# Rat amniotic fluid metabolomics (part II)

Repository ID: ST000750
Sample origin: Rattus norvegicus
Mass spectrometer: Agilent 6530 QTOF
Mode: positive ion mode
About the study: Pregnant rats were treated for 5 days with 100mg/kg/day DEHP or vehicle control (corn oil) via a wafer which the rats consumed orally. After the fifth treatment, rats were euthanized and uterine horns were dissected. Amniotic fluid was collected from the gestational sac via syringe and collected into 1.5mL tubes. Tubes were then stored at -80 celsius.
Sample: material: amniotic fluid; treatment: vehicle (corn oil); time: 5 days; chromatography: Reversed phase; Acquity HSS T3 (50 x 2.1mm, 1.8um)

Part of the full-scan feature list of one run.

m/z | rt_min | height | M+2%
814.563 | 24.44 | 3.9e3 | -
305.019 | 24.44 | 2.3e3 | -
803.570 | 24.44 | 2.5e3 | -
402.749 | 24.45 | 6.9e3 | -
806.057 | 24.45 | 5.8e3 | -
828.578 | 24.45 | 4.1e3 | -
818.056 | 24.45 | 2.2e3 | -
766.542 | 24.46 | 6.0e3 | -
826.616 | 24.46 | 5.9e3 | -
504.346 | 24.46 | 5.7e3 | -
64.017 | 24.46 | 2.4e3 | -
898.555 | 24.47 | 8.0e3 | -
714.543 | 24.47 | 4.2e3 | -
892.535 | 24.47 | 3.9e3 | -
828.054 | 24.47 | 3.2e3 | -
432.757 | 24.47 | 3.1e3 | -
488.749 | 24.47 | 3.0e3 | -
862.514 | 24.47 | 2.7e3 | -
858.585 | 24.47 | 2.1e3 | -
888.528 | 24.48 | 7.9e3 | 47
185.110 | 24.48 | 4.7e3 | -
910.509 | 24.48 | 3.4e3 | 64
692.562 | 24.48 | 2.6e3 | -
100.961 | 24.48 | 2.5e3 | -
880.574 | 24.48 | 2.3e3 | -
900.517 | 24.48 | 2.2e3 | -
392.763 | 24.49 | 3.6e3 | -
836.543 | 24.49 | 2.6e3 | -
746.570 | 24.50 | 9.9e3 | -
819.070 | 24.50 | 2.6e3 | -
617.282 | 24.50 | 2.3e3 | -
214.984 | 24.50 | 2.3e3 | -
881.733 | 24.51 | 6.2e3 | -
515.372 | 24.51 | 4.5e3 | 27
445.368 | 24.51 | 4.2e3 | 25
485.362 | 24.51 | 2.7e3 | -
886.511 | 24.51 | 2.4e3 | -
503.467 | 24.51 | 2.1e3 | -
819.060 | 24.52 | 2.5e3 | -
585.448 | 24.52 | 2.2e3 | -
812.555 | 24.53 | 8.1e3 | -
719.605 | 24.53 | 3.2e3 | -
497.395 | 24.54 | 4.6e3 | -
741.585 | 24.54 | 4.2e3 | -
144.975 | 24.54 | 3.7e3 | -
586.517 | 24.56 | 5.5e3 | -
759.039 | 24.57 | 3.8e3 | 48
880.584 | 24.57 | 2.1e3 | -
751.572 | 24.58 | 6.7e3 | -
803.558 | 24.58 | 4.0e3 | -
842.560 | 24.58 | 3.8e3 | 49
868.537 | 24.58 | 3.1e3 | 48
823.548 | 24.58 | 3.0e3 | -
760.561 | 24.58 | 2.8e3 | -
821.576 | 24.59 | 1.1e4 | -
777.065 | 24.59 | 7.4e3 | -
422.245 | 24.59 | 4.8e3 | -
789.062 | 24.59 | 4.8e3 | -
414.777 | 24.59 | 4.6e3 | -
816.055 | 24.59 | 4.4e3 | -
826.601 | 24.59 | 3.5e3 | -
802.559 | 24.59 | 3.4e3 | -
780.069 | 24.59 | 3.4e3 | -
319.196 | 24.59 | 2.9e3 | -
411.268 | 24.59 | 2.6e3 | -
828.052 | 24.59 | 2.6e3 | -
874.551 | 24.59 | 6.4e3 | -
427.257 | 24.59 | 6.4e3 | -
811.561 | 24.59 | 6.3e3 | -
378.767 | 24.59 | 5.7e3 | -
864.525 | 24.59 | 4.9e3 | -
927.741 | 24.59 | 4.8e3 | -
877.724 | 24.59 | 4.5e3 | -
709.568 | 24.59 | 3.7e3 | -
768.054 | 24.59 | 3.2e3 | -
721.574 | 24.59 | 2.6e3 | -
727.552 | 24.59 | 2.4e3 | -
901.726 | 24.59 | 2.4e3 | -
747.535 | 24.60 | 1.4e4 | -
827.706 | 24.60 | 1.3e4 | -
718.575 | 24.60 | 1.3e4 | 16
810.587 | 24.60 | 1.0e4 | -
747.040 | 24.60 | 9.0e3 | -
929.754 | 24.60 | 3.3e3 | -
669.557 | 24.60 | 3.2e3 | -
905.753 | 24.60 | 3.1e3 | -
867.733 | 24.60 | 2.7e3 | -
854.559 | 24.60 | 2.5e3 | -
402.762 | 24.61 | 1.3e4 | -
855.736 | 24.61 | 6.2e3 | 35
786.032 | 24.61 | 6.0e3 | -
407.327 | 24.61 | 6.0e3 | -
879.737 | 24.61 | 3.6e3 | -
779.557 | 24.61 | 3.3e3 | -
360.324 | 24.61 | 2.9e3 | -
856.579 | 24.62 | 1.1e4 | 32
834.596 | 24.62 | 8.0e3 | -
794.567 | 24.62 | 7.6e3 | -
417.770 | 24.62 | 4.4e3 | -
436.777 | 24.62 | 3.8e3 | -
